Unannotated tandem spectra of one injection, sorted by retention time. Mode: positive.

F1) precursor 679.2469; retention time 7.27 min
(337.103 64)|(338.109 17)|(365.091 3)|(365.136 100)|(366.138 24)|(367.142 4)

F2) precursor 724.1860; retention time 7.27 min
(99.078 42)|(117.087 34)|(193.773 23)|(232.115 28)|(273.697 24)|(286.862 24)|(325.218 23)|(337.101 27)|(351.225 28)|(445.269 23)|(496.318 25)|(554.874 25)|(607.382 25)|(608.403 27)|(621.421 37)|(663.452 100)|(664.455 70)|(718.510 25)

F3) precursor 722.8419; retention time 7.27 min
(117.085 23)|(175.130 33)|(186.124 16)|(213.118 18)|(228.813 21)|(233.175 43)|(234.174 17)|(261.135 26)|(283.262 21)|(286.857 20)|(351.222 18)|(447.302 23)|(551.323 28)|(607.389 47)|(622.442 16)|(663.455 100)|(664.436 20)|(685.434 18)

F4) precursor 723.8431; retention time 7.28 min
(99.073 25)|(101.092 19)|(117.090 19)|(155.059 16)|(213.118 17)|(233.165 20)|(247.838 20)|(261.138 18)|(302.210 15)|(306.205 18)|(496.331 16)|(505.338 16)|(551.327 17)|(554.889 15)|(608.400 21)|(663.460 100)|(664.456 40)|(723.853 19)

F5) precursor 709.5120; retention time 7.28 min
(99.078 5)|(108.080 8)|(117.089 14)|(137.102 9)|(158.123 5)|(166.125 13)|(175.131 10)|(195.144 7)|(215.147 6)|(224.160 5)|(233.177 6)|(253.843 5)|(365.135 100)|(366.139 20)|(389.255 7)|(447.299 6)|(707.520 6)|(707.590 12)

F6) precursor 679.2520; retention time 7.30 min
(337.104 54)|(338.109 6)|(365.136 100)|(366.141 19)|(367.153 4)

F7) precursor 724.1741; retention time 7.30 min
(81.025 15)|(108.083 15)|(117.087 13)|(157.103 14)|(175.129 22)|(186.124 16)|(213.116 18)|(233.171 15)|(444.263 14)|(467.310 15)|(495.256 13)|(551.329 25)|(597.317 14)|(607.392 26)|(608.396 15)|(663.454 100)|(664.463 24)|(665.463 14)

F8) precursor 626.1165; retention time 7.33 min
(243.939 5)|(245.937 8)|(246.920 5)|(247.934 3)|(267.939 4)|(269.938 4)|(351.956 4)|(352.956 4)|(393.966 5)|(477.985 4)|(478.982 4)|(540.005 4)|(541.012 8)|(558.012 4)|(559.019 5)|(622.027 15)|(623.030 100)|(624.032 18)

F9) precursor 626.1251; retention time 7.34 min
(245.936 6)|(246.919 4)|(247.928 5)|(289.934 4)|(332.959 3)|(541.009 9)|(622.028 12)|(623.033 100)|(624.037 19)

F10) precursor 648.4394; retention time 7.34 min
(337.105 100)|(338.104 13)|(648.435 11)

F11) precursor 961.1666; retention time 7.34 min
(137.132 3)|(249.188 3)|(389.252 4)|(447.286 3)|(509.796 3)|(559.943 3)|(563.411 3)|(621.424 3)|(660.061 2)|(691.757 3)|(737.502 3)|(893.609 5)|(898.544 3)|(957.650 3)|(958.666 6)|(959.175 6)|(959.663 8)|(961.166 100)

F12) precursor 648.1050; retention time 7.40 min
(337.104 100)|(338.107 20)|(621.413 3)|(648.109 39)

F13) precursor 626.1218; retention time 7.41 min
(117.086 5)|(157.119 5)|(175.131 4)|(233.173 3)|(243.942 4)|(245.937 6)|(246.924 3)|(247.934 3)|(478.989 5)|(540.003 3)|(541.006 9)|(622.029 13)|(623.030 100)|(624.034 19)

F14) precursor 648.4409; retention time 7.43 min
(337.104 100)|(338.110 8)|(648.441 29)

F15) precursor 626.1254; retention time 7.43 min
(87.039 4)|(108.080 6)|(117.087 4)|(137.103 4)|(175.133 5)|(245.936 5)|(247.933 3)|(331.959 4)|(476.000 3)|(541.011 8)|(559.028 4)|(622.029 15)|(623.031 100)|(624.036 15)

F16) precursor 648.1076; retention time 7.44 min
(337.104 100)|(338.108 16)|(351.223 3)|(380.244 3)|(648.110 45)

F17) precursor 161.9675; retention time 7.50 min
(95.057 40)|(105.030 43)|(115.956 40)|(117.976 100)|(120.062 85)|(122.068 38)|(134.960 49)|(143.943 43)|(144.099 45)|(148.958 45)

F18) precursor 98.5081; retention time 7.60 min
(77.996 6)|(82.994 13)|(86.999 100)|(87.999 12)|(90.945 16)|(96.004 78)|(97.005 16)

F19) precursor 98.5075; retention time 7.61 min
(77.993 23)|(86.002 9)|(87.000 100)|(87.999 10)|(90.943 7)|(92.949 12)|(95.007 9)|(96.004 40)

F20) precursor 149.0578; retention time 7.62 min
(93.068 4)|(105.027 18)|(112.954 4)|(113.962 5)|(114.959 3)|(116.966 3)|(122.018 4)|(123.959 4)|(130.955 3)|(131.927 3)|(131.968 5)|(136.964 3)|(149.057 100)

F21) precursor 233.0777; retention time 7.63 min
(105.029 11)|(132.967 6)|(133.962 9)|(149.943 6)|(167.951 17)|(170.966 6)|(174.896 7)|(185.918 10)|(191.943 5)|(191.959 5)|(197.016 7)|(208.845 5)|(208.940 5)|(209.068 18)|(210.979 8)|(218.075 7)|(225.992 6)|(233.077 100)

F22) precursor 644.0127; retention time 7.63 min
(161.997 10)|(220.025 9)|(333.253 8)|(377.736 9)|(392.209 9)|(397.165 8)|(476.242 9)|(482.712 8)|(550.990 9)|(553.198 9)|(556.175 11)|(562.549 8)|(563.766 8)|(588.502 14)|(591.215 10)|(622.033 11)|(630.327 10)|(644.010 100)

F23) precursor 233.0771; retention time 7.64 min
(105.026 13)|(157.878 6)|(175.913 6)|(185.961 7)|(185.986 8)|(186.950 8)|(197.012 11)|(203.936 6)|(206.937 6)|(208.878 6)|(209.062 22)|(209.966 5)|(213.916 7)|(215.016 15)|(216.024 6)|(217.949 9)|(231.047 6)|(233.078 100)

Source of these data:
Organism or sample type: Homo sapiens
Mass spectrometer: maXis
Sample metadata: material: skin; clinical group: healthy
Study: DrugMetabolism
Tags: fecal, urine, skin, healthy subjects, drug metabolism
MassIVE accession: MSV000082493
